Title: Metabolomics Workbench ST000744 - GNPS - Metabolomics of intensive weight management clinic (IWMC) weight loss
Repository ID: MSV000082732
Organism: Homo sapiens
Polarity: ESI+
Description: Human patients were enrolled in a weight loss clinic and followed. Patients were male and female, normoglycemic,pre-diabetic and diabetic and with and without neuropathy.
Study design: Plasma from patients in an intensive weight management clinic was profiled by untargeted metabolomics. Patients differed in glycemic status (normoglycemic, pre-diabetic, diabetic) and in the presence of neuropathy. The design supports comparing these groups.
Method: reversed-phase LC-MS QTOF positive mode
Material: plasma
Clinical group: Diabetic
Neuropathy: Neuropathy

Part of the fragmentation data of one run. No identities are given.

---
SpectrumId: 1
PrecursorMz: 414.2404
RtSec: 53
x: [397.2018,263.1276,247.1336,217.1216,207.1009,199.1117,159.1173,157.1000,135.0796,133.0635,129.0534,119.0852,107.0858]
rel: [999,288,48,32,41,30,32,26,165,67,30,758,49]

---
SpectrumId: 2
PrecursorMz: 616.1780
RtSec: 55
x: [616.1777,614.2186,599.4299,598.1441,581.3871,557.1625,543.1483,498.1491,459.2822,437.2003,415.2628,338.2246,265.1685,230.2507,230.2437,177.1084,133.0860]
rel: [999,6,11,8,12,108,7,19,38,6,8,11,8,6,20,6,11]

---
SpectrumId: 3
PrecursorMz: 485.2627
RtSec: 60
x: [468.3740,467.3782,450.3622,449.3590,432.3543,431.3448,422.3672,414.3475,413.3457,404.3605,403.3678,396.3344,392.7501,390.3416,386.3476,384.2307,328.2046,133.0872,89.1152,88.1129,71.0614,59.0630]
rel: [999,134,752,79,986,109,96,508,55,540,55,72,135,126,77,83,73,78,86,374,378,109]

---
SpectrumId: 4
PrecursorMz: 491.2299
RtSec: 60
x: [491.2320,474.3888,473.3593,455.3565,437.3368,432.2502,432.2163,429.1677,413.3400,409.1780,409.1641,403.3658,403.3526,403.3390,387.2506,377.2638,371.1619,329.2419,283.0837,211.1473,119.0823,59.0619]
rel: [999,12,119,38,24,8,26,6,10,12,20,7,9,7,7,7,6,9,7,14,6,138]

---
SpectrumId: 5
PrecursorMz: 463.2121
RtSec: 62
x: [463.2073,446.3435,446.3284,446.1250,445.3246,433.1945,427.3217,422.1782,409.3224,409.3044,381.1086,370.7333,365.1401,362.2219,359.1973,342.0099,340.9105,227.0173,224.1675,177.1157,89.0607,59.0616]
rel: [999,22,35,28,79,88,49,30,22,28,111,129,30,82,23,22,23,23,22,23,25,90]

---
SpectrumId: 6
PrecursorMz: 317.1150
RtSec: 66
x: [317.1138,300.2610,299.2659,299.1395,282.2502,281.2630,281.2471,264.2426,257.0077,256.9646,254.2522,246.2305,236.2473,196.9496,161.1307,148.1196,121.1052,110.1000,95.0858,81.0717,71.0855,57.0731]
rel: [999,136,9,12,224,8,11,48,7,40,18,25,20,8,8,6,7,8,14,9,7,7]

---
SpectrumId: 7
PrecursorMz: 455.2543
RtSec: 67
x: [455.2533,438.3537,438.2210,419.3525,401.3426,252.2012,59.0619]
rel: [999,10,13,12,21,10,404]

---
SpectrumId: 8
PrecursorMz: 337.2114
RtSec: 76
x: [337.2113,279.0896,187.1073,133.0627,59.0622]
rel: [701,63,21,37,999]

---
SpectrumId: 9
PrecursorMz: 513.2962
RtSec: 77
x: [513.2966,496.4094,496.3816,495.4082,495.3202,478.3992,477.4002,460.3839,459.3861,454.2552,454.2268,453.2205,453.1837,453.1653,453.1519,442.3773,328.2027,327.2043,299.2469,281.2557,71.0614,59.0626]
rel: [999,91,35,20,18,110,22,43,25,31,85,21,21,17,19,29,41,25,27,23,35,83]

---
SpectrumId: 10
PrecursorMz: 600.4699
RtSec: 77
x: [600.4672,598.5780,583.4584,583.4433,565.4423,542.3227,542.2923,540.2307,503.1786,483.2499,479.1877,415.2995,415.2538,397.2386,371.2332,353.2315,327.1935,221.1371,177.1089,175.0918,133.0854,89.0599]
rel: [999,6,7,20,16,49,7,11,6,41,36,8,210,8,9,7,9,11,31,5,54,13]

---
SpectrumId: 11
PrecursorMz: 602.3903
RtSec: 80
x: [602.3922,544.3405,542.3166,526.3260,483.2419,184.0728,104.1062]
rel: [162,999,25,30,25,89,32]

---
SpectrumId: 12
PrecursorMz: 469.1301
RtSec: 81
x: [469.1331,452.3695,451.3694,434.3229,433.3674,416.3624,415.3570,406.3490,405.3749,397.3652,367.3494,349.3411,321.2377,309.2594,291.2454,291.2314,284.1730,283.1777,263.2328,133.0832,119.0846,59.0620]
rel: [999,78,131,41,392,19,355,32,41,21,35,39,16,16,29,41,15,63,19,28,24,23]

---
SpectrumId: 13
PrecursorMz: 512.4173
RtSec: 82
x: [512.4189,495.3997,494.4047,477.3974,477.3584,477.2520,476.3799,459.3922,459.3753,441.3688,431.3855,423.3423,413.3703,367.3596,361.2986,327.2869,327.2019,283.1718,184.0722,177.1120,133.0846,89.0623]
rel: [999,253,9,192,39,22,30,38,37,105,77,17,22,18,18,53,283,9,10,45,54,25]

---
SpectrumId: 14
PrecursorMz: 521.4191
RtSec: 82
x: [519.6806,503.3333,444.2597,338.2767,185.0757,184.0727,124.9990,105.1097,104.1073,86.0961]
rel: [31,571,24,46,304,999,60,59,209,41]

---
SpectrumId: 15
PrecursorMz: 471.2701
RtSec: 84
x: [471.2740,462.8412,454.3572,436.3477,435.3817,418.3401,417.3658,415.2291,415.2105,411.1465,399.3497,390.3463,390.3317,351.1753,350.1800,301.1448,225.1901,175.1463,135.0859,133.0629,119.0849,59.0629]
rel: [999,75,252,400,234,365,236,71,53,265,87,112,52,220,65,45,52,58,40,45,260,113]

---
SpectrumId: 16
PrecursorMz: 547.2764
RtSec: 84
x: [547.2773,530.3769,530.2724,529.3456,489.3383,487.2860,292.2375,291.2327,247.2081,185.0753,184.0730,124.9997,119.0835,104.1089,59.0622]
rel: [999,221,32,144,31,38,37,26,21,241,937,37,41,28,114]

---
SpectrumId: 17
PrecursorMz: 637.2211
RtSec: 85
x: [637.2196,620.4435,620.3433,599.4077,578.2323,577.4104,577.3929,577.3674,577.3416,559.3981,559.3549,517.3864,517.3577,517.3361,486.1961,359.2659,349.1599,342.0975,266.9804,119.0870,59.0646]
rel: [999,24,18,23,12,23,35,135,17,17,57,16,41,46,21,9,13,44,12,5,73]

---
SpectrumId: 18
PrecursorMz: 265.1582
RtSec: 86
x: [265.1574,223.0905,205.0888,205.0784,204.9322,191.0759,182.1313,159.0815,149.0219,135.1153,133.0617,131.0926,131.0834,129.0690,128.0640,121.0262,116.0612,105.0724,103.0084,91.0552,65.0384]
rel: [782,30,29,96,38,28,45,392,999,31,23,23,123,46,23,98,29,21,27,86,27]

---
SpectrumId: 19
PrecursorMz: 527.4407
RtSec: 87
x: [527.4420,510.4166,510.3920,509.2747,491.2881,484.2324,474.3562,468.2769,467.2717,467.2046,467.1527,426.1483,387.2839,386.2704,301.1456,249.2078,237.1516,219.1876,219.1725,163.1108,113.0995,59.0620]
rel: [999,7,33,15,7,11,14,28,17,7,17,23,10,21,31,8,7,12,26,12,9,170]

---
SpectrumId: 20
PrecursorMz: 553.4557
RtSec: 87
x: [536.4307,536.4067,535.4041,518.3996,518.3441,512.3396,500.3946,500.3709,494.2897,493.3089,493.1388,473.3292,473.3076,456.2215,401.2442,301.1435,301.1242,274.1737,267.1577,149.1308,97.0814,59.0625]
rel: [135,948,203,999,200,199,196,262,325,162,260,509,127,187,117,406,152,339,143,71,115,496]

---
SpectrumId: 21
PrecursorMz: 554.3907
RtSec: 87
x: [537.4186,536.3951,519.4082,501.3992,496.3370,478.3234,184.0716]
rel: [86,22,107,38,999,38,227]

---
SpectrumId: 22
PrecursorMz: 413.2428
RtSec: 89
x: [396.2986,395.3060,353.2842,353.2670,353.1755,353.1529,317.1663,301.1373,293.1798,271.1565,252.1908,251.1798,251.1653,239.1998,135.0826,133.0655,119.0874,88.1117,85.0336,59.0630]
rel: [168,335,106,158,106,633,150,195,264,185,491,445,134,174,196,162,655,53,52,999]

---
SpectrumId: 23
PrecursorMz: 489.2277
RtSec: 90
x: [489.2234,472.3979,472.3495,472.2831,472.2706,443.3601,436.3947,429.1975,418.3827,416.2107,409.3727,341.1472,327.2482,321.2415,249.1117,239.1616,209.1177,135.0830,119.0882,119.0518,105.0691,59.0619]
rel: [999,72,25,82,25,24,30,27,35,83,52,40,26,36,45,44,33,20,37,23,164,122]

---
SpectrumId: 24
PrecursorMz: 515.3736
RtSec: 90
x: [515.3672,498.4131,498.2997,497.3586,486.2814,485.7906,480.3758,478.3388,478.2683,462.4120,455.1588,444.3941,431.1848,313.2762,301.1397,284.2624,240.1029,222.0194,199.1730,184.0687,104.1040,59.0609]
rel: [999,19,30,17,15,15,7,17,11,15,18,29,14,22,22,11,24,10,10,14,36,9]

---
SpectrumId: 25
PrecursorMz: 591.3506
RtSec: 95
x: [591.3527,589.4797,573.4617,573.4261,559.4088,555.4233,533.3625,533.3309,531.3477,529.3268,277.2064,133.0626,88.1129,59.0617]
rel: [999,29,12,21,8,8,32,8,44,16,12,8,14,42]

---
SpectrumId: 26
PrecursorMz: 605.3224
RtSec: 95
x: [605.3234,603.4919,547.3593,546.3619,529.3472,184.0725,59.0622]
rel: [792,34,999,94,37,66,37]

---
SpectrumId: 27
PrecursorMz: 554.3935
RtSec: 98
x: [554.3925,496.3398,478.3297,184.0728,104.1068]
rel: [155,999,74,111,25]

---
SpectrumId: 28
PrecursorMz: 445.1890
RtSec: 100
x: [445.1900,389.1282,335.1765,333.0647,297.1245,279.1137,271.2056,257.0348,243.1730,241.1954,241.0633,223.0520,215.1440,205.0403,159.0809,147.1161,147.0210,59.0621,57.0725]
rel: [999,231,49,62,20,53,36,18,8,7,12,100,24,12,9,13,7,18,7]

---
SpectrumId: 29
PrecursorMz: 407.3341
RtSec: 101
x: [407.3396,389.3047,331.3071,239.1484,235.0904,224.0573,208.0288,149.0224,133.0847,129.1173,129.1069,129.0981,89.1172,89.0686,89.0575]
rel: [952,378,87,999,294,215,138,613,276,54,54,163,45,181,68]

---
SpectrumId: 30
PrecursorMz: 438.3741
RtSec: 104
x: [438.3779,421.3545,403.3300,403.3148,403.2456,385.3108,378.1386,377.1339,375.3212,361.3143,277.1992,262.0460,261.0474,251.2061,239.1461,177.1123,133.0867,89.0604,85.1006,71.0868]
rel: [999,853,143,42,33,132,108,32,72,71,125,53,20,20,201,39,92,35,19,25]

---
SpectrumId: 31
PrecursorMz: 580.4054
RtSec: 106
x: [580.4094,522.3566,504.3449,302.1461,301.1411,184.0736]
rel: [245,999,50,84,89,97]

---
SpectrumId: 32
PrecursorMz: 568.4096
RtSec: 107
x: [568.4076,533.4415,510.3542,509.2736,509.2547,492.3416,184.0735]
rel: [343,22,999,22,21,34,324]

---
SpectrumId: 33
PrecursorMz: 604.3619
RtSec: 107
x: [604.3623,587.4270,551.4059,546.3704,546.3500,544.3514,544.3278,507.4538,487.2763,485.2887,485.2690,441.3253,386.1677,326.2120,325.2126,313.2861,302.1425,301.1483,266.0663,213.1089,133.0821,88.1126]
rel: [999,63,22,16,128,69,102,21,24,29,32,62,18,185,142,25,35,23,26,15,15,68]

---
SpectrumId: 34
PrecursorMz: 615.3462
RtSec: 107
x: [615.3450,598.4623,416.2565,415.2520,371.2280,221.1392,178.1152,177.1121,134.0888,133.0858,89.0608,59.0631]
rel: [979,322,999,772,51,58,68,177,76,303,125,47]

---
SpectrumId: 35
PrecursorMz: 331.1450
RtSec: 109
x: [331.1486,314.1503,313.1362,237.1585,235.1476,223.1466,220.1240,219.1207,206.0856,205.1004,149.0241]
rel: [120,57,104,28,999,61,707,29,27,92,38]

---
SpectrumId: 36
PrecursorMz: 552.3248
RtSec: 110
x: [552.3186,535.4572,535.4041,535.3052,534.4549,517.4105,509.2573,499.3902,494.2701,494.2479,492.3093,492.1440,476.2131,472.3773,465.2153,411.2842,295.2206,223.1752,171.1118,119.0820,88.1113,59.0646]
rel: [999,8,170,17,8,111,32,40,24,48,56,24,24,86,16,15,25,16,14,15,166,35]

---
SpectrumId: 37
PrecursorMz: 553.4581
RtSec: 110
x: [553.4529,551.7112,551.5173,551.4924,536.4220,535.4653,518.3937,517.3909,497.0825,495.2527,493.3025,493.1756,490.3867,337.2140,331.1378,238.1665,235.1576,138.1262,119.0839,89.1130,88.1139,59.0613]
rel: [999,47,12,23,52,23,45,34,11,11,55,33,11,27,27,23,15,12,27,30,135,160]

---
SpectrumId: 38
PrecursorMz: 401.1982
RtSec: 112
x: [401.1983,366.3483,360.2027,359.1891,352.2907,343.1960,341.2204,341.1872,341.0822,319.1947,281.1879,281.1736,240.2296,233.1186,59.0631]
rel: [999,14,5,12,14,8,12,232,23,147,23,7,9,9,11]

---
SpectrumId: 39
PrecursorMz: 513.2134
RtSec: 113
x: [513.2171,496.4026,495.3535,478.3981,460.3839,457.1513,442.3768,233.1106,186.0770,185.0777,184.0731,104.1089]
rel: [407,110,65,87,52,999,23,20,72,76,84,21]

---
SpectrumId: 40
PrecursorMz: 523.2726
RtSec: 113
x: [523.2697,521.6921,505.4193,505.3669,505.3427,487.4145,469.4005,463.1872,359.1855,185.0767,184.0723,105.1108,104.1062,86.1002,59.0625]
rel: [999,30,74,53,127,28,25,22,18,109,453,24,85,17,179]

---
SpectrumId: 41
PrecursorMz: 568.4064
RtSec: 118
x: [568.4102,510.3570,492.3460,184.0730,104.1071]
rel: [174,999,65,111,20]

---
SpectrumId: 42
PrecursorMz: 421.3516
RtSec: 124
x: [421.3573,403.3158,361.2126,361.1626,319.1972,257.0004,239.1746,239.1520,231.0151,143.1584,133.0955,133.0826,89.0608,59.0644]
rel: [793,46,130,583,365,200,70,999,35,41,52,197,182,131]

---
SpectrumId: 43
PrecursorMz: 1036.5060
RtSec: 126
x: [1036.5127,548.3022,547.2676,531.2763,411.1789,397.2028,119.0858]
rel: [501,485,22,999,35,57,33]

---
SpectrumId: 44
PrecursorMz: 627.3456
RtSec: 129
x: [627.3448,610.4667,610.2834,610.2502,592.4648,592.3712,567.4401,567.4062,567.2788,554.2090,554.1740,531.2916,511.1999,349.2162,349.1990,312.2129,301.1385,295.2225,231.1734,139.1226,97.0769,59.0622]
rel: [999,63,16,39,29,22,8,26,9,21,17,21,22,14,7,8,17,15,8,76,290,23]

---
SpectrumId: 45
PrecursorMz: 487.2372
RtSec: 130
x: [487.2357,485.7013,470.3998,469.2260,452.3783,434.3661,431.1849,427.2236,427.2085,416.3572,281.0706,235.1088,217.1004,197.0122,151.0513,149.0354,135.1163,133.0458]
rel: [999,9,6,7,7,9,15,9,6,5,193,252,106,9,41,7,6,5]

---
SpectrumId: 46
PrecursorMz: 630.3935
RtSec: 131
x: [613.5132,613.4994,613.4693,589.4104,567.4005,531.2709,479.2478,417.2568,416.2859,416.2562,415.2487,411.1928,397.2003,352.2408,297.2318,263.1265,222.1414,133.0833,133.0631,119.0861,100.1134,89.0613]
rel: [71,60,121,145,84,999,107,377,54,277,152,63,56,71,54,129,59,82,119,304,267,73]

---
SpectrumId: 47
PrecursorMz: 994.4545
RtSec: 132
x: [934.4670,865.3252,865.2858,546.3777,546.3552,532.3322,506.2625,506.2473,489.2529,489.2113,488.2381,433.1512,377.0879]
rel: [177,28,57,68,147,22,44,228,43,999,64,80,323]

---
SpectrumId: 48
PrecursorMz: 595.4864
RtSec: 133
x: [595.4794,578.4885,577.4807,560.4838,560.4645,559.4727,542.4495,537.3836,535.3903,535.3611,535.3067,535.1797,517.3310,435.3577,405.3845,405.3595,391.3637,375.3656,317.1836,317.1117,279.2173,169.1190]
rel: [999,71,596,49,79,429,55,41,78,70,168,113,60,89,36,50,156,97,120,175,39,37]

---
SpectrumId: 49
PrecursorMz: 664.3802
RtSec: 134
x: [664.3848,662.3422,647.4628,647.4286,647.3548,632.4578,629.4443,620.4117,604.4113,604.3905,604.3090,570.2343,563.4068,546.3670,546.3316,527.2902,517.2074,279.1509,259.1639,184.0702,133.0985,124.9998]
rel: [999,85,7,14,294,14,28,52,7,34,88,93,20,52,19,6,6,9,18,177,13,42]

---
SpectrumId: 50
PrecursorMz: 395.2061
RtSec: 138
x: [378.3294,377.3429,377.3253,377.2051,377.1218,363.2845,354.2346,354.2031,354.1849,335.1865,313.1658,295.1937,261.0422,196.1272,195.1239,173.0123,170.9951,156.9798,134.0895,133.0856,89.0598,59.0610]
rel: [999,71,31,89,84,69,165,41,92,117,412,530,47,204,292,31,35,40,30,69,73,32]

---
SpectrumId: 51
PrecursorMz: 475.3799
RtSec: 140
x: [475.3754,457.3793,415.2730,415.2468,363.1703,355.2175,317.1130,313.1967,311.1443,295.1962,235.2386,59.0633]
rel: [981,198,58,153,41,583,76,25,25,999,33,74]

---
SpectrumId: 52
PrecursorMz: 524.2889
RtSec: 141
x: [522.7047,506.3612,447.2872,341.3058,258.1093,198.0887,184.0733,166.0626,124.9995,104.1073,86.0972]
rel: [66,721,41,93,48,27,999,27,62,255,39]

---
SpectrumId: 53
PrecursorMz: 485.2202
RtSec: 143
x: [485.2214,467.3943,429.1588,427.3982,427.3789,425.3011,425.1986,373.0924,365.2863,365.2601,365.2411,335.1682,327.2336,327.2104,324.3282,321.2098,305.2317,279.1160,271.2001,223.0526,215.1435,159.0839]
rel: [999,26,300,47,13,39,14,40,55,57,36,35,25,22,50,25,129,61,23,76,14,13]

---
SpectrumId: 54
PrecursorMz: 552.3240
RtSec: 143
x: [552.3249,535.3093,535.2872,517.4276,511.3151,511.2043,511.1841,496.3320,494.2332,476.2273,465.2120,455.1241,279.1617,235.1381,184.0709,119.0809,88.1118,59.0630]
rel: [999,153,22,22,11,109,82,43,75,82,42,72,24,30,49,11,212,11]

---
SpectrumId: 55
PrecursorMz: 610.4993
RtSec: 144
x: [610.4979,593.4800,575.4692,557.4554,547.4715,539.4503,529.4688,525.3682,521.4242,463.3277,421.3724,403.3610,391.3547,389.3372,373.3362,355.0722,328.2301,327.2227,313.2414,295.2296,279.2345,277.2162]
rel: [841,999,950,443,52,46,45,109,28,50,47,192,36,33,29,32,113,125,49,67,235,52]

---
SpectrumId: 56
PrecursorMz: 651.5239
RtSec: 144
x: [651.5291,634.2999,633.4506,613.4584,610.4697,591.4108,562.3212,546.3632,525.3816,524.3693,506.3055,500.2972,487.2550,369.1649,369.1532,367.9958,219.1775,185.0784,184.0724,59.0630]
rel: [999,13,26,13,30,14,33,16,16,34,35,12,15,17,41,17,23,77,292,91]

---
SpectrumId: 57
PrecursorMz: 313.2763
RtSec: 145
x: [296.2834,296.2042,281.2545,239.1807,239.0796,235.1372,205.0854,169.1024,150.0241,149.0228,135.1203,121.0294,91.0548]
rel: [39,70,68,28,45,28,307,29,33,999,21,30,667]

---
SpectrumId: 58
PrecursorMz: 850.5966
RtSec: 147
x: [850.5891,568.3502,568.3232,547.3461,546.3515,487.2771,465.2331]
rel: [999,25,35,9,427,88,111]

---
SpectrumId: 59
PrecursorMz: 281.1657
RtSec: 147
x: [281.1668,263.2403,207.0905,206.0911,205.0832,151.0282,150.0256,149.0225,123.0352,122.0320,121.0295]
rel: [212,21,168,69,39,999,866,563,35,33,51]

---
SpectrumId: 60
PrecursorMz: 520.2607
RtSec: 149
x: [520.2610,503.4125,503.2291,485.3940,479.2023,467.3957,459.2249,447.1637,433.1542,377.0927,321.0280,241.0597,239.1642,175.0134,147.0194]
rel: [378,91,999,42,25,24,25,30,323,791,265,22,32,34,55]
